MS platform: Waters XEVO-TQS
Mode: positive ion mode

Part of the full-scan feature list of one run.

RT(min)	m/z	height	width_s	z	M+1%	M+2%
6.87	362.666	2.8e7	19	-	-	-
6.89	686.499	2.6e7	13	-	-	-
6.91	737.193	2.8e7	18	-	-	-
6.93	833.778	2.6e7	10	-	-	-
6.97	712.486	3.0e7	90	-	-	-
7.05	736.617	2.8e7	9	-	-	-
7.06	734.312	2.5e7	6	-	-	-
7.10	362.666	2.9e7	15	-	-	-
7.10	535.821	2.8e7	38	-	-	-
7.10	832.626	2.7e7	14	-	-	-
7.10	833.906	2.6e7	11	-	-	-
7.14	833.074	2.8e7	86	-	-	-
7.20	686.499	2.6e7	14	-	-	-
7.20	715.622	2.6e7	11	-	-	-
7.22	408.693	3.4e7	306	-	-	-
7.24	334.692	3.2e7	37	-	-	-
7.27	832.370	2.8e7	50	-	-	-
7.27	760.299	2.5e7	16	-	-	-
7.33	730.152	3.1e7	23	-	-	-
7.37	832.434	3.0e7	200	-	-	-
7.37	832.306	2.8e7	35	-	-	-
7.41	536.141	2.8e7	35	-	-	-
7.46	535.757	2.7e7	38	-	-	-
7.50	535.693	2.6e7	9	-	-	-
7.54	831.538	2.8e7	98	-	-	-
7.58	736.617	2.7e7	13	-	-	-
7.62	612.377	2.9e7	9	-	-	-
7.64	485.764	3.7e7	282	-	-	-
7.67	736.553	2.7e7	11	-	-	-
7.69	326.433	2.9e7	16	-	-	-
7.73	715.494	3.0e7	50	-	-	-
7.75	833.458	2.6e7	16	-	-	-
7.77	832.370	2.6e7	7	-	-	-
7.79	737.193	2.6e7	24	-	-	-
7.81	833.842	2.6e7	13	-	-	-
7.84	832.306	2.6e7	9	-	-	-
7.88	487.685	2.8e7	22	-	-	-
7.90	535.693	2.6e7	9	-	-	-
7.96	736.617	2.8e7	5	-	-	-
8.02	832.370	3.0e7	32	-	-	-
8.02	832.306	2.8e7	10	-	-	-
8.05	334.692	2.8e7	18	-	-	-
8.05	757.419	2.7e7	7	-	-	-
8.05	715.750	2.7e7	13	-	-	-
8.11	686.499	2.6e7	17	-	-	-
8.13	730.152	3.7e7	27	-	-	-
8.24	694.564	2.7e7	14	-	-	-
8.26	326.433	2.6e7	14	-	-	-
8.28	833.010	2.9e7	63	-	-	-
8.30	757.419	3.0e7	21	-	-	-
8.32	686.435	3.1e7	133	-	-	-
8.32	487.685	2.6e7	16	-	-	-
8.34	833.842	2.7e7	10	-	-	-
8.38	359.594	3.9e7	14	-	-	-
8.40	334.692	2.8e7	14	-	-	-
8.42	535.757	2.8e7	26	-	-	-
8.44	536.141	2.7e7	31	-	-	-
8.53	736.617	2.8e7	30	-	-	-
8.55	734.312	2.9e7	10	-	-	-
8.55	737.193	2.9e7	22	-	-	-
8.55	326.433	2.8e7	24	-	-	-
8.55	240.138	2.7e7	11	-	-	-
8.57	832.306	2.6e7	8	-	-	-
8.61	612.377	2.6e7	13	-	-	-
8.66	686.499	2.5e7	7	-	-	-
8.68	487.685	2.6e7	9	-	-	-
8.70	535.757	2.9e7	23	-	-	-
8.76	409.461	3.2e7	139	-	-	-
8.76	832.690	2.9e7	135	-	-	-
8.78	686.435	2.9e7	26	-	-	-
8.85	832.498	3.1e7	235	-	-	-
8.85	832.626	2.9e7	59	-	-	-
8.85	832.306	2.8e7	26	-	-	-
8.87	694.564	2.9e7	42	-	-	-
8.91	832.242	2.9e7	171	-	-	-
8.91	833.074	2.8e7	49	-	-	-
8.93	715.494	2.7e7	14	-	-	-
8.95	487.685	3.0e7	29	-	-	-
8.99	359.594	3.8e7	53	-	-	-
9.03	326.433	2.8e7	11	-	-	-
9.04	832.370	2.6e7	11	-	-	-
9.06	686.499	2.6e7	16	-	-	-
9.08	240.202	2.6e7	10	-	-	-
9.16	535.757	2.7e7	6	-	-	-
9.18	334.692	2.7e7	29	-	-	-
9.23	535.885	2.9e7	106	-	-	-
9.23	240.138	2.4e7	8	-	-	-
9.27	612.377	2.5e7	9	-	-	-
9.31	832.306	2.8e7	15	-	-	-
9.33	715.686	2.5e7	10	-	-	-
9.41	760.299	2.6e7	13	-	-	-
9.43	240.266	2.8e7	9	-	-	-
9.46	831.538	2.5e7	16	-	-	-
9.48	730.152	3.4e7	25	-	-	-
9.48	832.242	3.2e7	15	-	-	-
9.48	487.685	3.0e7	8	-	-	-
9.56	535.821	2.9e7	22	-	-	-
9.62	362.666	2.6e7	19	-	-	-
9.62	832.370	2.6e7	14	-	-	-
9.63	832.562	3.0e7	25	-	-	-
9.63	535.757	2.7e7	18	-	-	-
9.65	326.433	2.9e7	17	-	-	-
9.69	715.622	2.8e7	13	-	-	-
9.69	715.558	2.7e7	14	-	-	-
9.69	715.814	2.6e7	10	-	-	-
9.73	536.205	2.5e7	6	-	-	-
9.77	730.152	3.6e7	11	-	-	-
9.84	832.242	2.8e7	19	-	-	-
9.90	612.377	2.9e7	6	-	-	-
